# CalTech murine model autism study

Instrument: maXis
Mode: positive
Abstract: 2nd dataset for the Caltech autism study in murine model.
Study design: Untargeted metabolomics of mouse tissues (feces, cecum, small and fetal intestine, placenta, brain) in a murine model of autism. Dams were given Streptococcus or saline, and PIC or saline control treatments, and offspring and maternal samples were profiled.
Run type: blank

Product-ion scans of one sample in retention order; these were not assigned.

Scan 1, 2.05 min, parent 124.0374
80.049[5]
81.052[5]
124.037[100]

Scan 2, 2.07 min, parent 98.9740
84.969[2]
98.973[100]

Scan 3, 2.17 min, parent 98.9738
87.923[2]
98.974[100]

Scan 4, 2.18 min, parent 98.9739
98.974[100]

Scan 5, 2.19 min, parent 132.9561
85.063[13]
86.095[29]
87.094[5]
87.941[17]
90.945[11]
114.943[14]
132.956[100]

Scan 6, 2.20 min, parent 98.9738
98.974[100]

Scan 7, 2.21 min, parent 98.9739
96.010[2]
98.974[100]

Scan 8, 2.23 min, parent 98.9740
98.974[100]

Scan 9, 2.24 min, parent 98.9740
97.968[2]
98.083[2]
98.974[100]
99.057[2]
99.075[2]

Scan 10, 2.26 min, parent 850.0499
236.960[5]
240.944[6]
245.934[5]
248.924[9]
271.079[6]
277.958[4]
329.981[5]
355.062[5]
358.946[6]
360.925[4]
371.875[4]
396.964[4]
451.957[6]
500.898[7]
524.964[4]
543.955[4]
544.961[5]
583.975[5]
601.878[5]
612.894[5]
647.933[4]
660.308[5]
661.599[4]
663.257[6]
667.783[7]
675.991[10]
695.972[4]
712.694[6]
796.885[5]
807.209[5]
807.763[6]
807.844[4]
807.901[5]
808.002[100]
808.999[27]
850.050[73]

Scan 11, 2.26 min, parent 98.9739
98.056[2]
98.508[3]
98.973[100]

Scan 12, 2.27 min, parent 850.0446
173.993[3]
176.007[4]
227.930[3]
228.910[7]
319.931[4]
340.932[3]
372.988[3]
403.451[4]
451.945[4]
543.957[5]
563.108[4]
603.122[3]
655.999[3]
675.973[5]
779.907[5]
807.875[3]
807.998[100]
808.122[4]
808.852[4]
808.996[10]
809.636[4]
850.049[23]

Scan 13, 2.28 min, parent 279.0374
83.083[14]
98.973[65]
99.078[8]
116.981[11]
129.091[10]
149.022[17]
158.012[12]
158.998[80]
159.105[9]
159.998[9]
165.992[10]
176.973[11]
177.004[65]
178.007[16]
179.003[12]
184.943[12]
189.004[17]
193.016[16]
195.018[100]
195.969[10]
198.014[9]
198.984[13]
207.017[27]
214.979[9]
218.890[9]
219.019[38]
219.113[8]
234.936[8]
237.029[21]
238.044[8]
253.964[9]
260.241[9]
261.046[8]
263.085[12]
263.249[16]
277.215[10]

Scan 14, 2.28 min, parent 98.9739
97.967[2]
98.644[3]
98.947[2]
98.973[100]

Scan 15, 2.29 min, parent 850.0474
135.001[5]
153.003[7]
225.909[4]
236.956[5]
243.937[4]
249.898[5]
250.900[4]
269.935[4]
288.002[6]
320.909[5]
327.972[4]
334.924[5]
337.945[4]
360.925[5]
438.907[4]
451.951[13]
481.776[4]
482.985[5]
495.964[5]
518.370[5]
520.858[4]
526.709[4]
543.949[4]
552.010[4]
563.982[4]
640.767[8]
672.261[4]
675.979[6]
676.915[4]
726.755[6]
728.406[6]
793.354[6]
807.882[9]
808.002[100]
809.007[24]
850.043[56]

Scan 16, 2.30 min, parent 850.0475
115.034[4]
175.985[10]
185.948[7]
212.913[5]
227.925[7]
230.922[5]
272.914[5]
299.911[5]
300.915[3]
319.928[8]
349.983[5]
357.946[3]
361.906[6]
368.988[6]
388.970[4]
391.941[5]
431.957[8]
432.931[3]
451.959[8]
452.955[4]
543.969[3]
563.961[5]
583.973[5]
623.088[4]
655.972[4]
656.992[5]
675.974[23]
679.380[6]
760.271[3]
760.973[5]
807.841[4]
807.900[4]
808.001[100]
808.359[6]
808.990[29]
850.048[32]

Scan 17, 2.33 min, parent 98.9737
97.987[2]
98.974[100]

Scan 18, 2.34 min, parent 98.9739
97.968[2]
98.974[100]
99.035[1]
99.166[3]
99.297[2]

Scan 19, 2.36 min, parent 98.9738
98.974[100]
99.037[2]
99.133[1]

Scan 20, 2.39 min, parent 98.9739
97.966[2]
98.042[2]
98.059[2]
98.974[100]
99.090[2]

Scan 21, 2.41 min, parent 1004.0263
83.059[4]
158.961[5]
384.978[4]
413.913[3]
678.968[6]
743.489[3]
867.639[4]
871.822[5]
910.850[4]
944.000[100]
944.996[16]
946.007[12]

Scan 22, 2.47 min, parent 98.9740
87.002[3]
98.974[100]

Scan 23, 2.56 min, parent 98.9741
98.065[3]
98.950[2]
98.974[100]

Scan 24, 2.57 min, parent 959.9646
107.966[4]
318.848[4]
339.945[4]
360.980[4]
622.689[3]
651.282[3]
679.297[4]
698.774[4]
719.552[2]
737.940[4]
745.659[5]
753.870[3]
771.711[5]
782.615[2]
790.647[2]
804.321[3]
812.375[3]
821.730[3]
821.931[3]
825.932[5]
825.999[6]
836.274[3]
843.909[2]
868.368[2]
886.793[3]
922.021[10]
925.004[5]
944.022[4]
957.944[5]
958.006[8]
959.973[100]

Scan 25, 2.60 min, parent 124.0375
79.054[5]
124.037[100]

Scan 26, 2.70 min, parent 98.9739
98.059[2]
98.974[100]
99.034[3]

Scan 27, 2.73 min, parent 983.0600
140.065[5]
229.924[5]
236.963[6]
284.047[6]
329.182[5]
454.933[5]
470.021[3]
514.778[3]
545.966[5]
564.967[5]
619.778[5]
620.727[3]
630.827[4]
653.365[4]
677.972[16]
732.860[8]
765.210[5]
789.988[8]
792.000[5]
793.847[5]
799.418[3]
828.276[4]
851.630[4]
860.737[7]
866.628[4]
902.287[5]
911.991[3]
921.783[6]
922.006[100]
922.695[4]
922.837[5]
923.006[16]
923.994[4]
946.717[4]
952.688[4]
954.549[4]

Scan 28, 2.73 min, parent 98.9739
86.793[4]
98.974[100]

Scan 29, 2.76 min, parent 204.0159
84.962[17]
89.961[10]
98.974[100]
100.992[15]
102.965[13]
116.984[64]
118.985[5]
120.984[14]
121.956[8]
125.984[6]
132.953[8]
133.962[11]
135.987[12]
137.966[11]
138.991[10]
142.920[11]
143.016[9]
143.985[14]
144.981[21]
158.013[32]
158.973[32]
158.997[68]
161.023[11]
162.986[8]
163.023[12]
174.988[9]
176.999[42]
179.005[14]
181.000[23]
181.026[30]
187.974[8]
191.019[13]
195.018[25]

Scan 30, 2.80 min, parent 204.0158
85.026[5]
98.973[100]
102.959[10]
115.074[9]
116.986[25]
117.969[9]
120.965[8]
125.987[8]
128.948[6]
132.956[15]
134.996[18]
135.993[12]
143.018[9]
143.990[8]
144.981[8]
149.126[6]
158.011[6]
158.996[43]
161.096[10]
161.963[17]
163.015[27]
163.970[10]
164.973[6]
165.915[12]
174.990[8]
177.003[65]
181.002[39]
182.966[12]
195.016[19]
199.003[8]
